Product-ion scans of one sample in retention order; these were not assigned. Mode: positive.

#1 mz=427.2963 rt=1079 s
strong (>30%): 427.301
medium (5-30%): 226.950 357.150 424.390 425.287
weak (<5%): 138.019 223.074 255.027 267.063 271.154

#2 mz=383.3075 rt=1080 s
strong (>30%): 383.310
medium (5-30%): 95.086 96.034 174.954 193.154 249.058 287.037 338.330 353.189 381.270

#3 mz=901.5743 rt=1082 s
strong (>30%): 901.587
medium (5-30%): 209.122 227.955 441.288 485.382 498.546 753.502 763.512 897.574 899.576

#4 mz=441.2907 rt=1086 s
strong (>30%): 441.295
weak (<5%): 215.187 315.147 371.145 381.358 393.866 420.731 422.689 438.250 439.712

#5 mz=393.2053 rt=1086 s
strong (>30%): 393.211
medium (5-30%): 85.112 238.057 309.266 313.174 333.010 364.858 377.272 391.192 391.250

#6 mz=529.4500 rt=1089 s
strong (>30%): 529.455
medium (5-30%): 96.113 125.026 173.079 263.135 289.172 390.393 414.325 527.344 527.424

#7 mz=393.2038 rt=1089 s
strong (>30%): 393.208
medium (5-30%): 141.057 156.975 160.971 285.066 313.171 333.172 349.189 361.299 391.283

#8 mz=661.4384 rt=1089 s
strong (>30%): 153.134 217.099 223.181 235.123 249.108 255.230 486.250 524.477 576.385 616.491

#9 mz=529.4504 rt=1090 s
strong (>30%): 529.456
medium (5-30%): 55.965 130.870 251.180 301.206 428.297 463.155 518.917 527.318 527.420

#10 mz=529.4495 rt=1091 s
strong (>30%): 107.963 243.943 254.116 387.167 437.220 473.736 513.947 525.988 527.296 527.447

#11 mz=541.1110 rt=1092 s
strong (>30%): 541.119
medium (5-30%): 224.074 308.846 404.255 441.300 471.338 499.151 505.119 538.396 539.316

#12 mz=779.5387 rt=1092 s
strong (>30%): 779.545
medium (5-30%): 107.084 225.196 295.181 301.216 469.901 572.288 608.935 777.035 777.567

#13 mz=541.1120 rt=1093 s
strong (>30%): 243.241 282.269 299.258 301.071 366.174 383.705 441.289 471.339 503.965 515.342

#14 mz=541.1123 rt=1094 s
strong (>30%): 541.120
medium (5-30%): 299.265 441.297
weak (<5%): 167.055 215.070 315.189 418.057 442.303 524.473 538.875

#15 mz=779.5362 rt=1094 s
strong (>30%): 779.546
medium (5-30%): 149.100 173.073 278.221 341.023 345.356 360.434 384.150 736.040 753.394

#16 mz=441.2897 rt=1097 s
strong (>30%): 441.296
weak (<5%): 151.021 173.072 317.894 386.232 395.966 417.301 424.397 439.370 439.416

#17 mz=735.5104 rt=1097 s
strong (>30%): 735.518
medium (5-30%): 217.102
weak (<5%): 233.163 319.184 430.938 455.281 536.433 589.508 732.445 733.527

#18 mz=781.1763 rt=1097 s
strong (>30%): 779.546 781.188
medium (5-30%): 121.100 133.100 203.039 227.181 577.352 686.453 777.551 778.199

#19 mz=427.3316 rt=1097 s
strong (>30%): 135.003 269.133 330.245 362.110 386.197 402.344 425.201 425.263 425.291 425.320

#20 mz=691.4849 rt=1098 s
strong (>30%): 691.491
medium (5-30%): 95.084 195.101 237.238 345.126 385.399 568.761 569.777 656.448 689.512

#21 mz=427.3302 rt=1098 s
strong (>30%): 138.022 155.094 226.954 287.284 320.358 327.113 401.155 424.844 425.222 425.309

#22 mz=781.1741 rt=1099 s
strong (>30%): 779.528 781.185
medium (5-30%): 106.950 217.107 293.109 373.093 393.723 431.086 777.540 777.582

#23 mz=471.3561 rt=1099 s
strong (>30%): 105.073 158.952 214.971 227.250 265.973 270.879 365.166 410.332 468.295 469.317

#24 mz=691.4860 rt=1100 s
strong (>30%): 691.494
weak (<5%): 127.039 169.202 217.105 457.841 568.758 620.407 689.466 689.513 689.556

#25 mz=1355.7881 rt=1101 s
strong (>30%): 238.224 271.158 289.156 349.380 413.216 637.282 738.568 746.531 797.384 832.755

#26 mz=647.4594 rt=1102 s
strong (>30%): 647.467
medium (5-30%): 173.078 217.104 563.453 645.438 645.476
weak (<5%): 150.806 172.107 516.332 588.833

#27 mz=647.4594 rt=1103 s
strong (>30%): 129.989 136.107 257.092 308.158 340.362 473.338 516.283 644.523 645.392 645.507

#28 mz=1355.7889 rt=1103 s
strong (>30%): 1355.808
medium (5-30%): 115.875 173.077 272.159 392.292 419.271 563.462 680.771
weak (<5%): 437.296 853.551

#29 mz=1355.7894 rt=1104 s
strong (>30%): 1355.806
medium (5-30%): 175.866 289.163 615.548 1352.696
weak (<5%): 290.165 363.175 819.893 820.537 978.985

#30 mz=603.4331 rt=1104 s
strong (>30%): 603.441
medium (5-30%): 173.075 455.272 600.366 601.459
weak (<5%): 217.112 226.944 516.065 559.179 575.559

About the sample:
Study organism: Microbial and fungal isolates from lichen
Acquired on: maXis
Material: agar culture extract
Title: Lichen isolates
